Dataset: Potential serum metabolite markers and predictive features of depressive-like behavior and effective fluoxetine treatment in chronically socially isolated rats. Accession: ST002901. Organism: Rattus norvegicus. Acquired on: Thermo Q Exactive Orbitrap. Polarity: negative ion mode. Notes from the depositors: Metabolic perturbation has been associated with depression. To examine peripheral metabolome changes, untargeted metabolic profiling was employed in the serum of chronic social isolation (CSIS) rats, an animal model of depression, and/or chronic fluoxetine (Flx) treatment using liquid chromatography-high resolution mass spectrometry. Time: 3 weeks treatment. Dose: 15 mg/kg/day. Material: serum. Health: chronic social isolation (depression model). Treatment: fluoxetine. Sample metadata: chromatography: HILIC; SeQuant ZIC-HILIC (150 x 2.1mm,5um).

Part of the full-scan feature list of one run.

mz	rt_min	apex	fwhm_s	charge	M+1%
148.992	16.94	2.8e4	23	-	-
176.057	16.94	2.7e4	43	-	-
381.100	16.94	2.5e4	16	-	-
203.058	16.94	2.2e4	16	-	-
230.997	16.94	2.1e4	23	-	-
187.110	16.94	2.0e4	20	-	-
144.031	16.94	1.9e4	43	-	-
363.177	16.94	1.8e4	16	-	-
132.031	16.94	1.6e4	30	-	-
270.971	16.94	1.6e4	16	-	-
145.088	16.94	1.5e4	333	-	-
127.041	16.94	1.4e4	99	-	-
242.115	16.94	1.4e4	13	-	-
289.141	16.94	1.4e4	13	-	-
261.146	16.94	1.3e4	13	-	-
171.067	16.94	1.1e4	39	-	-
164.948	16.94	1.1e4	36	-	-
335.055	16.94	1.1e4	20	-	-
127.053	16.94	9.4e3	20	-	-
166.045	16.94	8.4e3	72	-	-
61.988	17.00	3.5e5	23	-	-
157.013	17.00	2.9e5	195	-	-
180.974	17.00	5.0e4	231	-	-
218.964	17.00	3.5e4	26	-	-
154.948	17.00	3.4e4	23	-	-
151.041	17.00	2.7e4	56	-	-
375.138	17.00	2.0e4	20	-	-
257.112	17.00	1.9e4	30	-	-
232.932	17.00	1.9e4	63	-	-
136.042	17.00	1.6e4	221	-	-
330.053	17.00	1.5e4	16	-	-
208.935	17.00	1.5e4	23	-	-
319.063	17.00	1.4e4	16	-	-
166.052	17.00	1.3e4	82	-	-
219.015	17.00	1.1e4	118	-	-
196.921	17.00	1.1e4	46	-	-
127.005	17.00	9.5e3	33	-	-
211.914	17.05	3.2e4	181	-	-
229.953	17.05	2.7e4	40	-	-
270.091	17.05	1.8e4	79	-	-
220.008	17.05	1.6e4	30	-	-
290.172	17.05	1.6e4	13	-	-
187.009	17.11	1.3e4	109	-	-
239.115	17.17	6.0e5	17	1	11
324.093	17.17	3.7e4	17	-	-
91.003	17.17	3.6e4	53	-	-
307.102	17.17	2.7e4	17	-	-
230.151	17.17	9.6e3	23	-	-
128.073	17.17	8.3e3	33	-	-
126.937	17.22	3.9e5	23	-	-
202.120	17.22	8.8e4	13	-	-
251.077	17.22	5.2e4	36	-	-
114.935	17.22	1.1e4	69	-	-
87.021	17.22	9.7e3	43	-	-
121.072	17.22	8.0e3	13	-	-
135.031	17.28	2.5e5	30	-	-
233.151	17.28	2.1e5	16	1	9
277.013	17.28	1.8e5	13	-	-
199.071	17.28	8.7e4	13	-	-
221.013	17.28	7.8e4	79	-	-
363.097	17.28	6.5e4	13	-	-
318.016	17.28	5.7e4	13	-	-
89.034	17.28	5.4e4	36	-	-
266.984	17.28	3.8e4	13	-	-
216.060	17.28	2.7e4	13	-	-
154.997	17.28	1.2e4	36	-	-
86.025	17.28	1.1e4	340	-	-
73.971	17.33	1.1e5	49	-	-
185.013	17.33	3.7e4	53	-	-
173.130	17.33	1.9e4	16	-	-
158.016	17.33	1.6e4	62	-	-
201.039	17.38	2.8e5	105	1	8
269.088	17.38	2.0e5	72	-	-
187.043	17.38	1.1e5	40	-	-
89.016	17.38	7.2e4	23	-	-
145.052	17.38	5.4e4	72	-	-
213.911	17.38	2.7e4	43	-	-
171.987	17.38	1.7e4	53	-	-
199.023	17.38	1.5e4	33	-	-
129.032	17.38	1.4e4	95	-	-
204.048	17.38	1.4e4	40	-	-
108.046	17.38	1.1e4	46	-	-
139.016	17.38	9.8e3	46	-	-
101.982	17.38	9.1e3	109	-	-
154.052	17.38	8.2e3	46	-	-
146.940	17.44	3.5e5	304	-	-
174.003	17.44	3.2e5	264	-	-
86.000	17.44	1.3e5	76	-	-
157.873	17.44	8.6e4	631	-	-
243.968	17.44	2.7e4	152	-	-
262.989	17.44	1.8e4	36	-	-
77.016	17.44	1.4e4	49	-	-
99.927	17.44	9.0e3	30	-	-
89.002	17.49	7.5e4	82	-	-
211.084	17.49	3.4e4	13	-	-
95.026	17.49	1.4e4	125	-	-
112.005	17.49	1.2e4	208	-	-
129.938	17.49	1.1e4	138	-	-
303.233	17.49	9.2e3	95	-	-
126.906	17.55	8.1e3	46	-	-
126.937	17.60	4.1e5	16	-	-
116.908	17.60	2.4e5	29	-	-
146.026	17.60	9.7e3	95	-	-
61.988	17.66	5.4e5	36	-	-
75.009	17.66	3.9e5	16	-	-
118.905	17.66	2.2e5	49	-	-
126.021	17.66	3.6e4	20	-	-
132.869	17.71	3.7e5	23	-	-
161.094	17.71	1.6e5	16	-	-
225.000	17.71	3.6e4	175	-	-
233.155	17.71	1.4e4	20	-	-
342.957	17.71	1.3e4	43	-	-
188.921	17.71	8.5e3	43	-	-
89.016	17.77	6.4e4	23	-	-
242.052	17.77	5.2e4	49	-	-
89.033	17.77	4.9e4	13	-	-
197.964	17.77	2.5e4	389	-	-
308.996	17.77	1.4e4	62	-	-
175.006	17.77	1.3e4	165	-	-
293.049	17.77	1.1e4	69	-	-
239.102	17.77	1.0e4	13	-	-
136.053	17.77	8.0e3	46	-	-
86.000	17.82	1.4e5	63	-	-
177.013	17.82	9.1e3	181	-	-
96.970	17.88	5.1e4	241	-	-
89.047	17.93	6.8e4	36	-	-
215.033	17.93	5.2e4	53	-	-
368.950	17.93	8.3e3	30	-	-
116.908	17.99	2.0e5	36	-	-
293.135	17.99	5.0e4	23	-	-
217.030	17.99	2.0e4	49	-	-
89.043	17.99	2.0e4	36	-	-
112.042	17.99	1.2e4	198	-	-
340.960	18.04	1.2e4	46	-	-
73.971	18.10	1.1e5	225	-	-
306.999	18.10	1.4e4	49	-	-
487.152	18.10	1.1e4	13	-	-
127.004	18.10	9.2e3	40	-	-
103.041	18.15	5.8e5	336	-	-
126.937	18.15	4.1e5	46	-	-
128.934	18.15	2.7e5	89	-	-
91.029	18.15	2.5e5	39	-	-
187.110	18.15	1.3e5	16	-	-
375.138	18.15	1.1e5	16	-	-
315.165	18.15	5.5e4	13	-	-
66.010	18.15	5.0e4	158	-	-
230.126	18.15	4.2e4	13	-	-
73.030	18.15	2.6e4	145	-	-
407.076	18.15	2.5e4	13	-	-
392.129	18.15	2.4e4	10	-	-
443.126	18.15	2.2e4	16	-	-
419.165	18.15	2.2e4	16	-	-
365.109	18.15	1.8e4	13	-	-
165.057	18.15	1.4e4	43	-	-
77.016	18.15	1.1e4	49	-	-
115.022	18.21	1.9e4	409	-	-
194.104	18.21	1.4e4	224	-	-
112.017	18.21	1.4e4	294	-	-
129.040	18.21	1.1e4	36	-	-
123.010	18.21	8.8e3	59	-	-
61.988	18.26	5.3e5	30	-	-
128.934	18.26	2.7e5	13	-	-
269.025	18.32	1.2e4	102	-	-
94.040	18.32	9.1e3	33	-	-
190.950	18.32	8.2e3	46	-	-
61.988	18.37	4.7e5	17	-	-
89.034	18.37	3.8e4	33	-	-
323.146	18.37	2.8e4	13	-	-
171.948	18.37	2.5e4	96	-	-
326.903	18.37	1.1e4	109	-	-
337.013	18.37	1.1e4	102	-	-
169.088	18.37	1.0e4	280	-	-
215.010	18.37	8.7e3	95	-	-
160.843	18.43	2.4e5	20	-	-
89.048	18.43	6.5e4	20	-	-
89.004	18.43	4.5e4	20	-	-
246.146	18.43	2.1e4	13	-	-
170.945	18.43	9.3e3	105	-	-
116.908	18.48	2.2e5	56	-	-
89.034	18.48	5.1e4	79	-	-
129.021	18.48	2.9e4	86	-	-
103.953	18.48	9.5e3	105	-	-
186.924	18.48	8.6e3	238	-	-
132.869	18.54	4.5e5	26	-	-
126.937	18.54	4.4e5	20	-	-
118.905	18.54	2.3e5	56	-	-
89.047	18.54	7.4e4	20	-	-
120.902	18.54	7.2e4	188	-	-
89.002	18.54	4.3e4	33	-	-
202.120	18.54	1.8e4	13	-	-
142.954	18.54	9.8e3	30	-	-
191.856	18.54	9.5e3	49	-	-
185.083	18.54	9.3e3	105	-	-
139.005	18.54	9.3e3	221	-	-
178.950	18.54	8.1e3	59	-	-
61.988	18.59	4.8e5	16	-	-
129.057	18.59	4.2e5	46	-	-
260.136	18.59	2.0e4	13	-	-
183.849	18.59	1.9e4	56	-	-
580.279	18.59	9.4e3	86	-	-
91.029	18.65	2.6e5	26	-	-
87.008	18.65	2.1e4	33	-	-
160.843	18.70	2.9e5	36	1	3
89.003	18.70	7.2e4	53	-	-
61.988	18.86	4.9e5	63	-	-
101.025	18.86	3.4e5	26	-	-
163.841	18.86	9.5e3	53	-	-
166.834	18.86	8.9e3	53	-	-
126.937	18.92	4.1e5	20	-	-
238.932	18.92	1.3e4	76	-	-
71.014	18.98	1.1e5	469	-	-
89.048	18.98	7.1e4	30	-	-
112.991	18.98	1.3e4	40	-	-
316.948	19.03	2.1e4	149	-	-
384.935	19.03	1.2e4	152	-	-
108.047	19.03	1.1e4	132	-	-
91.029	19.09	2.3e5	10	-	-
89.003	19.09	6.5e4	13	-	-
89.045	19.09	4.1e4	20	-	-
126.937	19.14	4.6e5	33	-	-
118.905	19.14	2.1e5	17	-	-
115.016	19.14	2.7e4	307	-	-
238.950	19.14	2.1e4	73	-	-
89.007	19.14	2.0e4	17	-	-
300.963	19.14	1.2e4	129	-	-
368.950	19.14	9.0e3	96	-	-
232.976	19.20	2.0e4	112	-	-
114.991	19.20	1.7e4	175	-	-
360.974	19.20	1.1e4	83	-	-
199.023	19.20	9.4e3	56	-	-
405.000	19.20	9.0e3	37	-	-
89.003	19.25	5.6e4	20	-	-
75.967	19.25	1.0e4	40	-	-
240.947	19.25	9.2e3	40	-	-
77.016	19.31	1.4e4	40	-	-
75.009	19.36	3.9e5	17	-	-
89.035	19.36	4.3e4	17	-	-
292.987	19.36	1.7e4	99	-	-
127.941	19.36	1.3e4	251	-	-
132.869	19.42	4.9e5	69	-	-
128.037	19.42	1.1e5	56	1	8
324.924	19.42	1.7e4	53	-	-
89.050	19.42	1.1e4	27	-	-
346.968	19.42	9.3e3	125	-	-
118.905	19.47	2.2e5	59	-	-
162.021	19.47	1.1e4	63	-	-
126.937	19.53	4.6e5	26	-	-
75.009	19.53	4.0e5	10	-	-
128.934	19.53	3.0e5	109	-	-
116.908	19.53	2.3e5	33	-	-
86.000	19.53	1.3e5	112	-	-
89.002	19.53	7.8e4	50	-	-
89.023	19.58	3.0e5	66	-	-
89.021	19.58	1.3e5	53	-	-
89.047	19.58	7.8e4	63	-	-
89.002	19.58	5.1e4	33	-	-
89.034	19.58	4.5e4	50	-	-
129.021	19.58	3.0e4	76	-	-
101.982	19.58	8.9e3	70	-	-
101.025	19.64	2.9e5	40	-	-
84.944	19.64	1.6e4	373	-	-
75.009	19.75	3.8e5	36	-	-
83.025	19.75	7.8e4	528	-	-
149.025	19.75	1.6e4	281	-	-
77.016	19.75	1.2e4	23	-	-
103.953	19.75	1.0e4	129	-	-
163.041	19.75	9.3e3	175	-	-
207.932	19.75	9.1e3	53	-	-
245.874	19.75	8.9e3	69	-	-
89.016	19.80	4.2e4	30	-	-
91.029	19.86	2.3e5	20	-	-
116.908	19.86	1.9e5	36	-	-
89.032	19.86	2.4e4	33	-	-
240.911	19.86	1.1e4	198	-	-
94.005	19.86	8.6e3	73	-	-
94.040	19.86	8.3e3	56	-	-
145.052	19.91	4.6e4	20	-	-
121.072	19.91	1.2e4	135	-	-
197.023	19.97	1.6e4	136	-	-
125.037	19.97	8.8e3	49	-	-
232.998	19.97	8.3e3	30	-	-
123.010	19.97	7.9e3	26	-	-
151.041	20.02	2.3e4	508	-	-
354.957	20.02	1.6e4	96	-	-
310.931	20.02	1.4e4	46	-	-
174.866	20.02	1.4e4	26	-	-
130.876	20.02	1.4e4	43	-	-
318.930	20.02	1.2e4	23	-	-
484.914	20.02	1.1e4	40	-	-
388.874	20.02	1.1e4	23	-	-
146.962	20.08	4.8e5	33	1	2
218.983	20.08	2.7e5	40	1	5
122.026	20.08	1.2e5	591	-	-
118.968	20.08	1.1e5	30	-	-
188.973	20.08	9.7e4	33	1	4
178.950	20.08	9.3e4	36	-	-
170.872	20.08	9.0e4	46	-	-
320.886	20.08	5.2e4	36	-	-
286.970	20.08	5.0e4	59	-	-
164.928	20.08	4.7e4	46	-	-
263.008	20.08	4.1e4	59	-	-
191.947	20.08	2.9e4	46	-	-
372.901	20.08	2.2e4	33	-	-
130.967	20.08	1.9e4	43	-	-
150.955	20.08	1.6e4	30	-	-
166.925	20.08	1.5e4	50	-	-
159.104	20.08	1.3e4	218	-	-
98.908	20.08	1.2e4	192	-	-
235.973	20.08	1.2e4	59	-	-
176.844	20.08	9.9e3	116	-	-
182.947	20.08	9.7e3	33	-	-
172.977	20.08	9.5e3	53	-	-
125.874	20.08	9.1e3	73	-	-
164.036	20.08	8.6e3	145	-	-
129.057	20.14	4.2e5	33	-	-
304.914	20.14	1.1e5	26	-	-
242.944	20.14	7.0e4	40	-	-
416.928	20.14	2.1e4	33	-	-
318.907	20.14	1.7e4	33	-	-
392.966	20.14	1.6e4	33	-	-
460.953	20.14	1.2e4	36	-	-
89.003	20.19	6.2e4	13	-	-
348.940	20.19	4.3e4	30	-	-
174.951	20.19	2.4e4	26	-	-
398.983	20.19	1.1e4	73	-	-
208.954	20.24	1.6e4	76	-	-
174.967	20.24	1.0e4	33	-	-
128.054	20.24	1.0e4	202	-	-
221.993	20.24	8.2e3	59	-	-
386.894	20.30	9.3e3	76	-	-
199.887	20.30	8.4e3	86	-	-
330.996	20.35	2.4e4	73	-	-
101.025	20.46	2.7e5	23	-	-
338.197	20.52	9.2e3	36	-	-
130.985	20.52	8.6e3	129	-	-
89.036	20.57	2.6e4	10	-	-
630.803	20.57	8.6e3	158	-	-
276.941	20.57	7.9e3	59	-	-
101.025	20.63	2.3e5	10	-	-
113.001	20.63	3.1e4	512	-	-
303.233	20.63	8.2e3	112	-	-
61.988	20.68	4.7e5	49	-	-
112.991	20.68	1.5e4	56	-	-
77.016	20.68	1.4e4	46	-	-
94.005	20.68	1.0e4	168	-	-
126.937	20.74	4.1e5	73	-	-
75.009	20.74	3.8e5	36	-	-
101.025	20.74	2.5e5	50	-	-
118.905	20.74	2.0e5	50	-	-
89.048	20.74	5.8e4	13	-	-
89.003	20.79	7.7e4	43	-	-
89.015	20.79	5.6e4	40	-	-
89.034	20.79	4.2e4	20	-	-
112.005	20.79	9.0e3	33	-	-
128.934	20.85	2.7e5	53	-	-
162.840	20.90	3.1e5	102	-	-
89.047	20.90	7.3e4	53	-	-
77.016	20.90	1.3e4	20	-	-
132.869	21.01	4.4e5	89	-	-
136.864	21.01	1.5e5	555	-	-
128.037	21.01	1.1e5	208	-	-
88.989	21.01	9.2e3	86	-	-
243.913	21.01	8.5e3	53	-	-
121.006	21.01	8.2e3	50	-	-
299.919	21.01	8.1e3	20	-	-
75.009	21.07	3.8e5	59	-	-
86.000	21.07	1.3e5	76	-	-
130.931	21.07	5.3e4	708	-	-
199.887	21.07	8.3e3	102	-	-
123.010	21.07	8.0e3	53	-	-
145.052	21.13	4.1e4	56	-	-
87.008	21.13	1.6e4	36	-	-
160.843	21.24	4.1e5	40	-	-
186.046	21.24	1.2e4	89	-	-
94.040	21.24	9.7e3	122	-	-
125.037	21.24	7.9e3	86	-	-
129.057	21.29	4.0e5	26	-	-
116.908	21.29	2.2e5	20	-	-
170.945	21.29	1.1e4	116	-	-
89.016	21.40	4.8e4	46	-	-
245.875	21.40	8.0e3	46	-	-
89.043	21.46	1.3e4	76	-	-
77.016	21.51	1.2e4	46	-	-
82.946	21.56	2.3e4	426	-	-
145.052	21.62	4.1e4	46	-	-
337.013	21.62	1.3e4	109	-	-
133.016	21.62	9.3e3	73	-	-
94.982	21.62	8.3e3	43	-	-
160.843	21.67	3.7e5	26	-	-
89.048	21.67	2.4e4	26	-	-
304.025	21.67	9.7e3	231	-	-
126.937	21.73	4.6e5	46	-	-
128.934	21.73	3.1e5	66	-	-
118.905	21.73	2.3e5	16	-	-
118.060	21.73	9.3e3	274	-	-
116.908	21.78	2.5e5	59	-	-
164.892	21.78	1.2e4	277	-	-
89.034	21.84	4.3e4	33	-	-
100.005	21.84	1.7e4	479	-	-
378.241	21.84	9.1e3	69	-	-
